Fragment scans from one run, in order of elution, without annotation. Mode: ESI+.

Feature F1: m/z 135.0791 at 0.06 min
* 93.0448 / 100
* 94.0526 / 89
* 135.0792 / 59
* 84.0319 / 10
* 83.0241 / 3
* 95.0605 / 3
* 95.0557 / 3

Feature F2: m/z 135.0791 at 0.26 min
* 93.0448 / 100
* 94.0526 / 94
* 135.0792 / 60
* 84.0319 / 10
* 95.0557 / 3
* 83.0241 / 3
* 68.0372 / 3
* 95.0605 / 2

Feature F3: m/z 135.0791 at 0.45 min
* 93.0448 / 100
* 94.0526 / 91
* 135.0792 / 56
* 84.0320 / 9
* 95.0605 / 3
* 83.0242 / 3
* 95.0558 / 2

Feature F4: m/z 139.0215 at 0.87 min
* 116.0054 / 100
* 107.0001 / 29
* 86.0037 / 25
* 117.0031 / 11
* 125.0107 / 8
* 95.0089 / 8
* 79.0215 / 7
* 56.9653 / 7
* 116.9722 / 7
* 76.9985 / 6

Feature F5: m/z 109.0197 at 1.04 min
* 86.0037 / 100
* 95.0089 / 37
* 76.9985 / 23
* 87.0045 / 20
* 56.9653 / 10
* 79.0214 / 7
* 63.9981 / 4
* 62.0190 / 3

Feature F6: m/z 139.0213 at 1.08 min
* 116.0053 / 100
* 86.0037 / 27
* 107.0000 / 27
* 56.9653 / 17
* 116.9653 / 15
* 125.0107 / 10
* 128.9508 / 9
* 117.0028 / 9
* 95.0089 / 9
* 55.9349 / 9

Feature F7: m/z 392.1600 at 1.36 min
* 154.0626 / 100
* 213.0758 / 92
* 169.0861 / 52
* 149.0235 / 35
* 195.0658 / 8
* 138.0675 / 6
* 155.0659 / 6
* 214.0796 / 5
* 323.1451 / 4
* 71.0859 / 4

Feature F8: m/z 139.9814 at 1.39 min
* 116.9661 / 100
* 86.0037 / 69
* 139.9819 / 64
* 116.0054 / 62
* 74.0967 / 53
* 95.0089 / 33
* 56.9653 / 32
* 116.9724 / 28
* 80.9453 / 19
* 107.0001 / 18

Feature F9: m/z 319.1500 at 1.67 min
* 319.1525 / 100
* 189.0553 / 19
* 231.1025 / 13
* 297.1285 / 7
* 69.0339 / 7
* 162.9738 / 4
* 258.1133 / 4
* 180.9847 / 4
* 203.9037 / 3
* 106.0509 / 3

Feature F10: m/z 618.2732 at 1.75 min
* 342.1703 / 100
* 311.1273 / 86
* 296.1039 / 34
* 343.1730 / 14
* 237.0910 / 14
* 279.1010 / 12
* 312.1321 / 10
* 280.1092 / 10
* 297.1068 / 6
* 296.1351 / 2

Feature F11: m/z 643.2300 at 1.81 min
* 299.0885 / 100
* 163.0391 / 32
* 300.0916 / 28
* 227.0317 / 22
* 301.0947 / 17
* 228.0356 / 5
* 164.0426 / 5
* 297.0945 / 5
* 368.1162 / 4
* 325.0909 / 3

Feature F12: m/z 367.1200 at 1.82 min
* 367.1155 / 100
* 307.0597 / 33
* 349.1049 / 9
* 277.0490 / 9
* 190.0863 / 8
* 319.0595 / 4
* 249.0536 / 3
* 149.0599 / 2
* 279.0644 / 2
* 289.0492 / 2

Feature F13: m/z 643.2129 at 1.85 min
* 299.0884 / 100
* 227.0316 / 19
* 300.0914 / 16
* 163.0391 / 14
* 301.0950 / 6
* 367.1159 / 4
* 368.1180 / 4
* 164.0423 / 3
* 297.0933 / 2
* 298.0972 / 2

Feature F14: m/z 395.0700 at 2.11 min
* 219.0180 / 100
* 237.0284 / 58
* 349.0594 / 58
* 223.0272 / 37
* 367.0699 / 34
* 98.9754 / 30
* 161.0125 / 27
* 143.0016 / 24
* 116.9859 / 16
* 241.0389 / 16

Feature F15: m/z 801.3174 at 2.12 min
* 355.2039 / 100
* 355.1719 / 98
* 144.0809 / 30
* 212.1286 / 12
* 356.2075 / 9
* 356.1734 / 8
* 469.1192 / 7
* 288.0600 / 2

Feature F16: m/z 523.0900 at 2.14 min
* 361.0319 / 100
* 523.0855 / 27
* 361.0944 / 19
* 362.0356 / 7
* 61.0159 / 6
* 185.0434 / 6
* 198.9899 / 5

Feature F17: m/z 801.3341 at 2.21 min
* 355.2033 / 100
* 144.0809 / 23
* 212.1283 / 12
* 356.2068 / 11
* 224.1290 / 2

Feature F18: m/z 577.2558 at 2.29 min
* 355.2021 / 100
* 144.0809 / 25
* 356.2054 / 15
* 212.1285 / 13
* 224.1281 / 2

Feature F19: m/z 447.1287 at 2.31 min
* 447.1260 / 100
* 262.0708 / 56
* 234.0763 / 20
* 206.0814 / 14
* 285.0728 / 7
* 263.0750 / 5
* 257.0992 / 3
* 193.0500 / 3
* 247.0475 / 1

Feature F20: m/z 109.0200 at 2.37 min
* 86.0036 / 100
* 87.0042 / 77
* 95.0089 / 39
* 76.9985 / 21
* 56.9653 / 11
* 79.0215 / 9
* 96.0096 / 8
* 77.9992 / 7
* 63.9981 / 3
* 72.9373 / 2

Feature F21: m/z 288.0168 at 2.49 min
* 265.0020 / 100
* 283.0123 / 65
* 213.0072 / 59
* 231.0181 / 21
* 259.0598 / 20
* 221.0126 / 20
* 194.9970 / 9
* 246.9911 / 7
* 203.0017 / 6
* 239.0231 / 6

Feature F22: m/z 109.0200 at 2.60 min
* 86.0036 / 100
* 87.0042 / 83
* 95.0089 / 40
* 76.9984 / 20
* 56.9653 / 12
* 96.0095 / 9
* 79.0215 / 8
* 77.9991 / 8
* 63.9982 / 4
* 67.0546 / 3

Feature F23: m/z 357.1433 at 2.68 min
* 357.1445 / 100
* 189.0761 / 55
* 190.0819 / 45
* 188.0707 / 35
* 192.1024 / 30
* 191.0843 / 27
* 149.0598 / 27
* 150.0633 / 21
* 338.1302 / 13
* 178.0865 / 13

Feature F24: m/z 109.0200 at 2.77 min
* 86.0036 / 100
* 87.0042 / 94
* 95.0089 / 44
* 76.9985 / 22
* 56.9653 / 13
* 96.0096 / 9
* 79.0215 / 9
* 77.9992 / 8
* 63.9980 / 3
* 72.9373 / 3

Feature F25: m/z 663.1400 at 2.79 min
* 347.0953 / 100
* 455.1739 / 20
* 158.9967 / 16
* 453.1945 / 13
* 98.9753 / 12
* 663.1498 / 12
* 349.1261 / 6
* 473.1846 / 6
* 348.0954 / 5
* 617.2270 / 5

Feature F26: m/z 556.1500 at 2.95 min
* 341.0658 / 100
* 279.0649 / 92
* 295.0594 / 59
* 251.0702 / 55
* 90.9767 / 42
* 253.0492 / 34
* 297.0751 / 31
* 233.0604 / 26
* 261.0560 / 20
* 223.0768 / 19

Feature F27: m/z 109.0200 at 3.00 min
* 86.0035 / 100
* 87.0042 / 92
* 95.0089 / 36
* 76.9984 / 21
* 56.9653 / 11
* 96.0095 / 9
* 77.9990 / 8
* 79.0215 / 7
* 72.9373 / 3
* 67.0547 / 3

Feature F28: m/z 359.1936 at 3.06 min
* 193.1055 / 100
* 194.1078 / 88
* 192.1023 / 76
* 359.1945 / 48
* 165.0913 / 20
* 166.0945 / 19
* 167.0968 / 16
* 195.1105 / 10
* 151.0719 / 4
* 150.0676 / 4

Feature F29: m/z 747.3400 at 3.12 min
* 356.1860 / 100
* 192.1022 / 32
* 357.1893 / 15
* 165.0910 / 8

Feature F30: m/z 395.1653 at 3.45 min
* 395.1653 / 100
* 363.1439 / 24
* 353.1142 / 23
* 336.0872 / 21
* 335.1034 / 20
* 58.0657 / 6
* 338.0674 / 5
* 278.0810 / 5
* 203.0805 / 5
* 381.2974 / 4

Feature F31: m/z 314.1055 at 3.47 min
* 273.0751 / 100
* 217.0866 / 26
* 177.0549 / 26
* 123.0803 / 25
* 189.0549 / 22
* 203.0690 / 19
* 205.0500 / 11
* 257.0556 / 9
* 274.0784 / 9
* 273.1444 / 9

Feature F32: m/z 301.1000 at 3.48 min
* 273.0758 / 100
* 130.0659 / 22
* 217.0869 / 9
* 203.0711 / 9
* 237.9099 / 8
* 245.0804 / 8
* 189.0550 / 8
* 184.1703 / 7
* 106.0232 / 5
* 280.0365 / 5

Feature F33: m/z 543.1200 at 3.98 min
* 231.0655 / 100
* 153.0184 / 22
* 199.0755 / 18
* 355.0447 / 16
* 232.0689 / 10
* 299.0536 / 2
* 121.0649 / 2

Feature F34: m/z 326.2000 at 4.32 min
* 263.1276 / 100
* 203.0703 / 53
* 245.1170 / 51
* 217.1228 / 23
* 281.1391 / 19
* 264.1311 / 9
* 88.0762 / 9
* 188.0914 / 7
* 175.0755 / 7
* 123.0439 / 4

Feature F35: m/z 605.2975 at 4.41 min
* 605.2933 / 100
* 325.1025 / 35
* 121.0288 / 8
* 565.1134 / 7
* 151.0392 / 4
* 323.1458 / 4
* 326.1024 / 3
* 293.1042 / 2
* 242.1254 / 2
* 213.7903 / 2

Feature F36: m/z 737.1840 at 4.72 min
* 337.0683 / 100
* 423.1055 / 48
* 338.0716 / 10
* 424.1090 / 5

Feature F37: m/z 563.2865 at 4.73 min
* 563.2855 / 100
* 266.1367 / 10
* 416.2159 / 7
* 472.2314 / 7
* 340.1996 / 7
* 457.2051 / 4
* 385.1742 / 3
* 250.1520 / 3
* 519.7747 / 2
* 100.9998 / 2

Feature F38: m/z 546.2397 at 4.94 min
* 255.0542 / 100
* 546.2375 / 22
* 348.1489 / 21
* 528.2274 / 20
* 273.0645 / 13
* 179.0386 / 13
* 237.0435 / 12
* 197.0483 / 11
* 211.0650 / 9
* 56.9653 / 9

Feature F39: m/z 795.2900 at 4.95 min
* 409.1394 / 100
* 323.0656 / 14
* 410.1432 / 11

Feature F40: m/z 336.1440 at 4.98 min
* 304.1516 / 100
* 276.1567 / 61
* 281.1290 / 13
* 178.0840 / 11
* 305.1557 / 11
* 291.0862 / 9
* 190.1208 / 8
* 86.0964 / 8
* 133.0261 / 8
* 277.1601 / 6

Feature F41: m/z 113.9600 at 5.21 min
* 71.0295 / 100
* 72.9375 / 92
* 90.9479 / 42
* 96.0809 / 21
* 80.0347 / 16
* 113.9637 / 14
* 55.9349 / 14
* 91.0009 / 9
* 90.0007 / 8
* 108.9584 / 7

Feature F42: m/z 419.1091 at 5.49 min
* 419.1110 / 100
* 387.0723 / 85
* 313.0333 / 41
* 165.0550 / 35
* 255.0645 / 23
* 187.0367 / 22
* 211.0367 / 18
* 113.9811 / 4
* 230.1245 / 4

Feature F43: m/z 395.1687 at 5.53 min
* 395.1695 / 100
* 363.1435 / 14
* 364.1463 / 2
* 321.0952 / 2
* 159.0290 / 1
* 365.1599 / 1
* 212.1259 / 1

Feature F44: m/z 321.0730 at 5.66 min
* 321.0724 / 100
* 304.2268 / 14
* 189.1269 / 9
* 247.0952 / 7
* 95.0291 / 7
* 212.7769 / 6
* 58.9704 / 5

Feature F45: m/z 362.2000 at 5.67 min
* 362.1960 / 100
* 137.0595 / 51
* 216.0418 / 15
* 321.1102 / 15
* 321.0739 / 14
* 90.9765 / 10
* 219.0662 / 7
* 172.0491 / 7
* 244.0698 / 7
* 119.0589 / 7

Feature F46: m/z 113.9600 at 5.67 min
* 71.0295 / 100
* 72.9374 / 70
* 90.9478 / 33
* 96.0810 / 19
* 80.0346 / 18
* 55.9349 / 14
* 113.9638 / 11
* 91.0010 / 10
* 90.0008 / 7
* 108.9583 / 7

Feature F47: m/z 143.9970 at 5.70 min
* 84.9599 / 100
* 122.0194 / 72
* 79.0181 / 54
* 88.0233 / 28
* 121.9663 / 26
* 102.9704 / 20
* 70.0130 / 9
* 120.0238 / 9
* 56.9653 / 8
* 120.9809 / 8

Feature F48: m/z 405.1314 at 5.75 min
* 405.1316 / 100
* 259.1331 / 25
* 345.2086 / 9
* 177.0912 / 6
* 247.0133 / 3
* 218.0899 / 3
* 217.0854 / 3
* 338.1470 / 3
* 265.0237 / 2
* 347.0909 / 2

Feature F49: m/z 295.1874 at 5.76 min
* 295.1877 / 100
* 290.0695 / 41
* 90.9767 / 11
* 247.0598 / 8
* 217.0507 / 7
* 193.0493 / 6
* 158.9643 / 3
* 105.0698 / 3
* 262.0742 / 3
* 291.0740 / 3

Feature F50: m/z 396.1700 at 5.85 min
* 165.0549 / 100
* 137.0599 / 14
* 319.0818 / 12
* 301.0707 / 9
* 269.0453 / 7
* 287.0565 / 6
* 243.0664 / 6
* 355.0809 / 6
* 213.0562 / 2

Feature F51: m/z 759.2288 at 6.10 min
* 299.0886 / 100
* 241.0471 / 55
* 383.0743 / 52
* 123.0417 / 41
* 219.0655 / 39
* 399.1411 / 15
* 300.0911 / 10
* 81.0315 / 8
* 384.0795 / 6
* 317.1007 / 5

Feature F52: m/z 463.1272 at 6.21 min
* 177.0437 / 100
* 279.0174 / 57
* 219.0659 / 46
* 56.9653 / 44
* 161.0125 / 36
* 143.0017 / 35
* 84.9599 / 34
* 195.0543 / 31
* 333.0639 / 27
* 417.1236 / 25

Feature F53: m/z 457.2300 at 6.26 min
* 220.0708 / 100
* 457.2246 / 53
* 177.0523 / 46
* 219.0629 / 35
* 221.0763 / 8
* 205.0472 / 7
* 107.0468 / 6
* 261.1453 / 6
* 85.0289 / 4
* 153.0556 / 3

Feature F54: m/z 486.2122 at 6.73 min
* 191.1072 / 100
* 458.0959 / 20
* 399.1181 / 18
* 74.0968 / 16
* 427.1149 / 14
* 163.0130 / 14
* 346.7811 / 12
* 88.0114 / 11
* 76.0368 / 11
* 89.9665 / 11

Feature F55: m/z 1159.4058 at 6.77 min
* 299.0544 / 100
* 355.1186 / 60
* 153.0549 / 25
* 311.0538 / 7
* 107.0487 / 7
* 119.0491 / 7
* 1117.1638 / 6
* 750.2763 / 5
* 879.1129 / 5
* 161.0957 / 5

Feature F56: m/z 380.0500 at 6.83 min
* 321.0396 / 100
* 137.0598 / 76
* 348.0266 / 59
* 320.0323 / 39
* 306.0168 / 38
* 335.0317 / 23
* 363.0282 / 10
* 324.1253 / 7
* 380.0537 / 6
* 138.0634 / 5

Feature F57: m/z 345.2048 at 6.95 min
* 226.2169 / 100
* 345.2041 / 93
* 153.0547 / 5
* 227.2193 / 5

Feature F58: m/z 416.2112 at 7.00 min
* 393.1953 / 100
* 375.1848 / 72
* 394.1996 / 15
* 411.2053 / 12
* 376.1876 / 10
* 357.1734 / 5

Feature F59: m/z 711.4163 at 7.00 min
* 393.1951 / 100
* 375.1842 / 79
* 199.0755 / 15
* 382.9574 / 8
* 620.5111 / 7
* 505.5809 / 7
* 161.1818 / 6
* 71.8848 / 5

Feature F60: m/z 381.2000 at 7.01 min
* 381.2002 / 100
* 354.2070 / 12
* 107.0854 / 7
* 308.2003 / 6
* 145.1013 / 6
* 164.1074 / 5
* 173.1322 / 5
* 95.0858 / 5
* 119.0851 / 4
* 121.1008 / 4

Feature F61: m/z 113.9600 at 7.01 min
* 71.0295 / 100
* 72.9375 / 55
* 90.9478 / 23
* 80.0346 / 23
* 91.0012 / 19
* 96.0809 / 17
* 55.9351 / 13
* 90.0007 / 10
* 113.9638 / 8
* 99.0061 / 7

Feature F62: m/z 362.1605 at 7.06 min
* 231.0290 / 100
* 299.0553 / 78
* 287.0918 / 49
* 272.0677 / 39
* 233.0440 / 21
* 299.0874 / 9
* 137.0599 / 9
* 271.0594 / 9
* 346.0694 / 9
* 90.9767 / 8

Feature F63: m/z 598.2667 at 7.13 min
* 598.2676 / 100
* 246.0652 / 93
* 264.0753 / 89
* 427.1755 / 57
* 218.0703 / 33
* 274.0966 / 31
* 445.1863 / 25
* 256.0854 / 23
* 192.0549 / 23
* 417.1534 / 17

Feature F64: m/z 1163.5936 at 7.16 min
* 604.2850 / 100
* 234.0720 / 78
* 433.1940 / 41
* 343.1275 / 22
* 605.2806 / 10
* 144.1021 / 9
* 1095.7571 / 9
* 172.1342 / 8
* 199.9932 / 7
* 127.1265 / 7

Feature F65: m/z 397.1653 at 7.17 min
* 165.0549 / 100
* 397.1626 / 65
* 166.0582 / 6
* 337.1416 / 5
* 123.0440 / 2

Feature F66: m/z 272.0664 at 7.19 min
* 272.0678 / 100
* 199.0392 / 23
* 228.0421 / 17
* 257.0446 / 16
* 195.1381 / 10
* 229.0484 / 9
* 200.0430 / 7
* 255.1591 / 6
* 253.0867 / 5
* 261.0771 / 4

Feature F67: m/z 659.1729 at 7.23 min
* 385.0897 / 100
* 325.0678 / 18
* 386.0935 / 13

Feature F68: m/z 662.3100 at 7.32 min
* 616.3038 / 100
* 617.3085 / 28
* 326.1392 / 27
* 337.1442 / 6
* 476.2562 / 5
* 460.2175 / 4
* 344.1493 / 4
* 630.4351 / 3
* 308.1271 / 3
* 86.0964 / 3

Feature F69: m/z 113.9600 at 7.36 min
* 71.0295 / 100
* 72.9375 / 47
* 90.9477 / 19
* 80.0346 / 18
* 96.0810 / 15
* 91.0012 / 14
* 90.0008 / 12
* 55.9350 / 10
* 113.9634 / 7
* 99.0062 / 5

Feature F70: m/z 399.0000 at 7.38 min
* 339.9904 / 100
* 366.9775 / 45
* 355.0139 / 19
* 340.9940 / 10
* 165.0548 / 9
* 320.0445 / 7
* 166.0582 / 7
* 324.9665 / 7
* 367.9810 / 6
* 338.9827 / 4

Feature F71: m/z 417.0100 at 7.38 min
* 339.9904 / 100
* 366.9775 / 54
* 340.9972 / 34
* 355.0139 / 31
* 320.0445 / 8
* 338.9820 / 5
* 367.9808 / 5
* 324.9669 / 3
* 325.9747 / 3
* 356.0178 / 3

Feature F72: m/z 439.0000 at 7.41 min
* 438.9966 / 100
* 392.9918 / 13
* 385.0084 / 10
* 370.9725 / 4
* 343.9873 / 2
* 220.0351 / 2
* 339.9901 / 2
* 211.1095 / 2
* 342.9980 / 2
* 287.0900 / 1

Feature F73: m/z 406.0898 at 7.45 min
* 406.0909 / 100
* 224.0081 / 8
* 371.1860 / 3
* 353.1755 / 3
* 132.9452 / 2
* 118.9801 / 2
* 123.0796 / 2
* 114.9114 / 1

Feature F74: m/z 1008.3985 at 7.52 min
* 479.1582 / 100
* 388.1034 / 38
* 480.1616 / 12
* 249.0637 / 10
* 552.2292 / 9
* 389.1074 / 4
* 387.0961 / 2

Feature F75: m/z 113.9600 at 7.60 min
* 71.0294 / 100
* 72.9375 / 47
* 90.9478 / 21
* 80.0346 / 21
* 91.0010 / 17
* 96.0809 / 12
* 55.9350 / 10
* 90.0007 / 9
* 113.9640 / 7
* 99.0061 / 6

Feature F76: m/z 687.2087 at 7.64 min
* 107.0492 / 100
* 153.0183 / 48
* 187.1114 / 35
* 133.0655 / 20
* 145.0656 / 14
* 147.0805 / 13
* 179.0339 / 6
* 173.0969 / 5
* 210.1704 / 4
* 188.0482 / 4

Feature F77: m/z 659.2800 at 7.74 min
* 365.1000 / 100
* 350.0763 / 13
* 366.1034 / 11
* 335.0525 / 5

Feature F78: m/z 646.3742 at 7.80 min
* 343.1180 / 100
* 304.2627 / 29
* 328.0940 / 14
* 286.2526 / 11
* 344.1215 / 10
* 299.0910 / 4
* 327.0863 / 3
* 305.2655 / 3

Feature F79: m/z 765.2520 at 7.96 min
* 419.1103 / 100
* 209.0209 / 30
* 255.0625 / 13
* 420.1142 / 12
* 165.0546 / 10
* 211.0364 / 7
* 187.0364 / 7
* 369.1325 / 5

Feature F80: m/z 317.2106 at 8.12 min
* 317.2089 / 100
* 135.0805 / 97
* 299.2004 / 36
* 95.0855 / 34
* 314.0430 / 34
* 107.0857 / 31
* 109.1012 / 31
* 119.0858 / 27
* 145.1013 / 24
* 161.1327 / 24

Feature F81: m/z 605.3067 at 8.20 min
* 605.3098 / 100
* 353.0905 / 77
* 363.0742 / 54
* 335.0797 / 49
* 349.1052 / 25
* 351.1205 / 23
* 345.2404 / 12
* 345.0651 / 12
* 577.1760 / 9
* 320.0572 / 9

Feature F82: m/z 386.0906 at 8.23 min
* 353.0916 / 100
* 363.0761 / 80
* 335.0802 / 70
* 345.0653 / 40
* 165.0556 / 10
* 354.0959 / 9
* 338.0665 / 8
* 320.0567 / 7
* 84.9602 / 7
* 59.0610 / 5

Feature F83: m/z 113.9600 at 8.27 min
* 71.0295 / 100
* 72.9375 / 37
* 91.0010 / 19
* 80.0346 / 19
* 90.9477 / 18
* 96.0808 / 14
* 90.0009 / 13
* 55.9350 / 10
* 99.0062 / 6
* 113.9639 / 5

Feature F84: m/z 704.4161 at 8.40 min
* 318.2793 / 100
* 300.2684 / 16
* 319.2825 / 11

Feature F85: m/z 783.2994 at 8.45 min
* 409.1264 / 100
* 397.1629 / 53
* 410.1297 / 13
* 83.0494 / 13
* 225.0159 / 11
* 207.0996 / 7
* 398.1663 / 5
* 185.1172 / 4
* 337.1423 / 3

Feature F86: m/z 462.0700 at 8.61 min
* 339.9906 / 100
* 366.9777 / 68
* 355.0140 / 43
* 399.0030 / 22
* 181.1226 / 14
* 199.1331 / 12
* 200.1365 / 11
* 340.9924 / 11
* 182.1260 / 10
* 125.0963 / 9

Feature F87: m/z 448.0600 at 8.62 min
* 339.9906 / 100
* 366.9776 / 58
* 355.0140 / 49
* 399.0039 / 12
* 340.9940 / 10
* 320.0447 / 8
* 367.9810 / 6
* 356.0176 / 5
* 338.9829 / 4

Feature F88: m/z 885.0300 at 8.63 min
* 453.0120 / 100
* 455.0094 / 86
* 454.0154 / 23
* 392.9909 / 8
* 456.0123 / 8
* 385.0088 / 8
* 394.9883 / 7
* 387.0056 / 2

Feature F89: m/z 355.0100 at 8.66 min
* 355.0140 / 100
* 339.9905 / 95
* 320.0445 / 15
* 340.9942 / 7
* 324.9663 / 4
* 323.9952 / 3
* 276.0998 / 2

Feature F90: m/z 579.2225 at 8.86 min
* 543.2018 / 100
* 443.1900 / 31
* 471.1828 / 22
* 544.2060 / 21
* 462.1645 / 20
* 461.1600 / 16
* 243.1014 / 15
* 271.0969 / 14
* 246.0891 / 13
* 457.1678 / 13

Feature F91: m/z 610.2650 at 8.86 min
* 543.2020 / 100
* 443.1881 / 23
* 544.2057 / 17
* 471.1807 / 8
* 457.1653 / 7
* 243.1021 / 7
* 272.1037 / 6
* 271.0959 / 5
* 515.2128 / 5
* 472.1810 / 4

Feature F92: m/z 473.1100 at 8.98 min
* 277.0016 / 100
* 361.0596 / 100
* 295.0119 / 83
* 379.0704 / 47
* 427.1083 / 41
* 343.0505 / 24
* 177.0436 / 22
* 227.0708 / 9
* 362.0645 / 7
* 380.0743 / 6

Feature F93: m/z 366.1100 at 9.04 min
* 321.1120 / 100
* 366.1099 / 91
* 291.1008 / 33
* 322.1157 / 11
* 83.0494 / 8
* 307.0957 / 7
* 351.0862 / 7
* 267.0630 / 6
* 331.0735 / 5
* 85.0650 / 5

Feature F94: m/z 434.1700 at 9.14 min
* 231.0289 / 100
* 83.0494 / 27
* 360.2151 / 25
* 327.1570 / 14
* 299.0900 / 12
* 233.0452 / 10
* 167.1071 / 8
* 328.1596 / 8
* 399.1829 / 7
* 232.0322 / 6

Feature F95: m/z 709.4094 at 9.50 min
* 301.2160 / 100
* 273.2216 / 32
* 189.1281 / 17
* 319.2265 / 14
* 302.2188 / 7
* 259.2060 / 6
* 205.9288 / 4
* 145.1517 / 4
* 275.7868 / 3
* 83.8964 / 3

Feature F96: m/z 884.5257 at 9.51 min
* 58.0656 / 100
* 360.1922 / 89
* 445.2450 / 56
* 275.1388 / 47
* 544.3133 / 11
* 332.1969 / 9
* 361.1952 / 9
* 446.2479 / 8
* 276.1419 / 4
* 601.3340 / 3

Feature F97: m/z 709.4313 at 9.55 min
* 301.2158 / 100
* 273.2212 / 29
* 319.2267 / 22
* 189.1275 / 14
* 259.2056 / 12
* 302.2192 / 11
* 205.1589 / 5
* 274.2242 / 3
* 320.2300 / 2

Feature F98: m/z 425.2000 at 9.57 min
* 295.0598 / 100
* 351.1233 / 88
* 407.1855 / 40
* 179.0341 / 37
* 315.1589 / 32
* 259.0965 / 31
* 379.1919 / 16
* 267.0652 / 15
* 203.0339 / 13
* 323.1233 / 12

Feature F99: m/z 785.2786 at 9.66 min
* 441.1523 / 100
* 442.1555 / 13
* 254.0185 / 13
* 238.9950 / 9
* 255.0260 / 8
* 209.1148 / 3
* 339.0839 / 3
* 85.0648 / 2

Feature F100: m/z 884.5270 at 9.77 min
* 58.0656 / 100
* 360.1923 / 90
* 445.2441 / 60
* 275.1386 / 45
* 544.3111 / 13
* 361.1961 / 11
* 332.1979 / 6
* 446.2445 / 5
* 306.9537 / 3
* 400.3710 / 3

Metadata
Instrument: Q-Exactive plus
Study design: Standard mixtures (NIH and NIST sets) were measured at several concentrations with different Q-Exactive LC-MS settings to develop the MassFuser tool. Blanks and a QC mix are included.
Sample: dose: concentration level 1; run type: standard; material: NIH standard mixture; method: MS1 resolution 17K, TOP4
Title: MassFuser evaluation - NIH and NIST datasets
